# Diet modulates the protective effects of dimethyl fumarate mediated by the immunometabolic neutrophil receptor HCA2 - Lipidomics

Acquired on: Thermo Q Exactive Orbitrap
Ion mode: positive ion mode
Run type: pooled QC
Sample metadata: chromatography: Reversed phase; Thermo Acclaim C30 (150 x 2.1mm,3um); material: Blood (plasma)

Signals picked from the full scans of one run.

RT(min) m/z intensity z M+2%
8.09 779.605 1.4e6 - -
8.09 889.525 1.2e6 - -
8.09 892.627 1.1e6 2 -
8.09 940.525 9.9e5 1 -
8.09 914.639 9.7e5 2 -
8.09 1523.123 6.7e5 - -
8.09 844.586 6.5e5 - -
8.09 745.482 6.4e5 - -
8.16 690.540 8.8e5 1 -
8.22 601.518 1.2e7 1 -
8.22 623.503 1.1e7 1 -
8.22 839.552 4.4e6 1 17
8.22 816.550 3.8e6 1 -
8.22 1476.856 3.5e6 1 -
8.22 882.598 2.8e6 1 24
8.22 883.532 2.2e6 - -
8.22 822.526 1.9e6 1 -
8.22 1649.052 7.4e5 - -
8.22 1626.069 7.2e5 1 -
8.22 1651.066 7.0e5 - -
8.22 829.678 6.5e5 - -
8.26 740.559 1.1e7 1 11
8.26 816.589 6.0e6 1 -
8.26 846.522 5.7e6 1 -
8.26 794.512 1.9e6 - -
8.26 861.546 1.5e6 - -
8.26 1605.088 9.1e5 - -
8.26 881.578 3.7e5 - -
8.32 740.522 4.8e6 1 -
8.32 827.598 3.0e6 - -
8.32 649.517 2.5e6 - -
8.32 750.564 1.7e6 - -
8.32 800.579 1.6e6 - -
8.38 805.619 1.3e7 - -
8.38 1550.111 8.0e6 1 60
8.38 1584.108 7.7e6 1 -
8.38 766.573 7.6e6 1 -
8.38 1610.111 6.2e6 1 -
8.38 896.534 3.8e6 1 -
8.38 1598.112 2.5e6 1 -
8.38 1547.098 2.0e6 1 49
8.44 2441.679 8.1e6 - -
8.44 1623.618 7.6e6 1 -
8.44 2038.894 7.3e6 - -
8.44 1624.121 7.1e6 - -
8.44 1576.128 6.5e6 1 56
8.44 1985.893 6.5e6 1 -
8.44 2337.679 6.1e6 - -
8.44 2037.391 6.0e6 - -
8.44 1571.622 5.0e6 2 -
8.44 1935.397 4.8e6 - -
8.44 807.673 4.4e6 - -
8.44 2026.900 4.4e6 1 -
8.44 807.469 4.4e6 - -
8.44 844.518 3.6e6 1 -
8.44 1582.614 3.5e6 2 -
8.44 1220.341 3.0e6 2 -
8.44 2015.408 2.9e6 2 -
8.44 1573.631 2.8e6 - -
8.44 1974.403 2.4e6 - -
8.44 790.578 2.2e6 - -
8.44 1587.590 2.1e6 - -
8.44 2020.896 2.0e6 - -
8.44 1668.106 2.0e6 1 -
8.44 1963.404 1.6e6 - -
8.50 1584.620 4.9e6 2 -
8.50 1232.331 4.8e6 - -
8.50 685.561 4.6e6 - -
8.50 1588.594 4.5e6 - -
8.50 716.554 3.0e6 1 -
8.50 2051.899 2.9e6 - -
8.50 1988.397 2.7e6 - -
8.50 1428.123 2.4e6 - -
8.50 2050.396 2.3e6 - -
8.50 1596.623 2.3e6 2 -
8.50 2403.687 2.2e6 - -
8.50 2392.671 2.1e6 - -
8.50 1233.846 1.7e6 - -
8.50 1481.114 1.7e6 - -
8.50 1652.084 1.4e6 1 -
8.57 1535.155 1.2e7 1 52
8.57 776.578 8.8e6 1 -
8.57 1647.619 2.9e6 2 -
8.57 1596.125 2.8e6 1 -
8.57 1637.635 2.3e6 - -
8.57 2000.903 1.4e6 1 -
8.63 599.502 9.9e6 - -
8.63 728.519 8.6e6 1 -
8.63 802.593 5.2e6 1 -
8.63 1604.081 1.8e6 - -
8.63 1620.117 8.3e5 - -
8.68 737.640 1.3e7 - -
8.68 1561.097 8.7e6 - -
8.73 625.518 9.7e6 1 -
8.73 1488.093 8.4e6 1 -
8.73 1537.101 6.8e6 - -
8.73 796.583 6.5e6 1 -
8.73 826.595 3.8e6 - -
8.79 1977.391 8.9e6 - -
8.79 1586.612 6.3e6 1 -
8.79 1520.208 5.2e6 1 -
8.79 2318.673 3.5e6 - -
8.79 1196.336 3.3e6 - -
8.85 2346.188 1.2e7 2 -
8.85 1977.894 1.0e7 - -
8.85 623.503 9.4e6 1 -
8.85 1967.907 8.2e6 - -
8.85 2357.682 8.2e6 2 -
8.85 1954.904 7.9e6 2 -
8.85 2359.187 7.8e6 1 -
8.85 2367.675 6.7e6 - -
8.85 1965.897 5.7e6 2 -
8.85 1577.124 5.3e6 - -
8.85 1575.115 5.3e6 2 -
8.85 1184.340 3.5e6 2 -
8.85 1606.098 3.3e6 - -
8.85 1563.624 2.1e6 - -
8.85 1947.399 1.9e6 - -
8.85 2365.673 1.8e6 1 -
8.85 391.529 1.2e6 - -
8.91 2371.695 9.2e6 - -
8.91 2359.697 7.5e6 - -
8.91 1968.410 7.1e6 - -
8.91 2373.709 6.5e6 1 -
8.91 575.502 4.8e6 - -
8.91 1195.330 2.3e6 - -
8.91 2305.673 2.3e6 1 -
8.96 1980.918 7.5e6 - -
8.96 790.540 7.2e6 - -
8.96 2372.196 5.5e6 - -
9.03 2321.179 6.9e6 - -
9.03 2320.671 5.7e6 - -
9.03 2333.687 5.3e6 - -
9.08 1907.402 1.2e7 2 -
9.08 1490.113 1.2e7 1 -
9.08 2300.705 1.1e7 1 -
9.08 2300.202 9.9e6 1 -
9.08 1908.908 6.7e6 - -
9.08 1921.926 6.0e6 - -
9.08 1148.844 4.3e6 - -
9.08 496.338 1.4e6 - -
9.15 1917.387 1.2e7 1 70
9.15 1917.892 1.1e7 1 -
9.15 2296.169 1.1e7 2 -
9.15 1527.617 1.0e7 2 -
9.15 705.588 1.0e7 1 -
9.15 379.027 7.5e6 2 -
9.15 379.278 6.6e6 - -
9.15 1909.422 5.2e6 - -
9.15 1929.390 3.1e6 2 -
9.20 2295.673 1.3e7 - -
9.20 2321.686 1.1e7 - -
9.20 2308.683 9.2e6 2 -
9.20 1556.091 8.0e6 2 -
9.20 1538.609 7.2e6 1 -
9.20 1529.134 4.7e6 - -
9.20 1159.330 4.2e6 2 -
9.20 2312.703 3.9e6 - -
9.20 1936.395 3.3e6 - -
9.20 1926.895 3.2e6 2 -
9.20 1922.412 3.2e6 - -
9.20 1149.342 2.8e6 - -
9.26 1564.630 1.4e7 1 -
9.26 1956.417 1.3e7 1 -
9.26 2335.196 1.1e7 2 -
9.26 1942.901 9.1e6 2 -
9.26 2334.693 7.7e6 1 -
9.26 1595.177 7.5e6 - -
9.26 2326.712 5.8e6 - -
9.26 1933.413 5.3e6 - -
9.26 1583.113 5.0e6 - -
9.26 1161.847 4.7e6 - -
9.26 2313.194 3.9e6 - -
9.26 1162.352 3.0e6 - -
9.26 2330.668 3.0e6 - -
9.32 770.568 1.3e7 1 -
9.32 1969.926 9.9e6 - -
9.32 2349.708 9.6e6 1 37
9.32 1577.634 9.1e6 2 -
9.32 2348.207 8.0e6 2 -
9.32 1970.428 6.4e6 - -
9.32 784.682 6.3e6 - -
9.32 1172.338 5.3e6 2 -
9.32 1968.919 4.8e6 - -
9.32 1590.649 4.2e6 - -
9.32 651.533 3.5e6 - -
9.32 1948.398 3.5e6 - -
9.32 1934.924 3.3e6 - -
9.32 1583.617 3.1e6 - -
9.32 1981.929 3.0e6 - -
9.32 1199.359 3.0e6 - -
9.32 1576.136 2.7e6 - -
9.32 1982.438 2.6e6 - -
9.32 2339.193 2.4e6 - -
9.39 1550.114 1.4e7 1 -
9.39 854.573 5.2e6 - -
9.39 816.590 5.1e6 1 -
9.39 822.539 2.8e6 - -
9.39 2375.719 1.2e6 - -
9.44 842.627 1.0e7 1 -
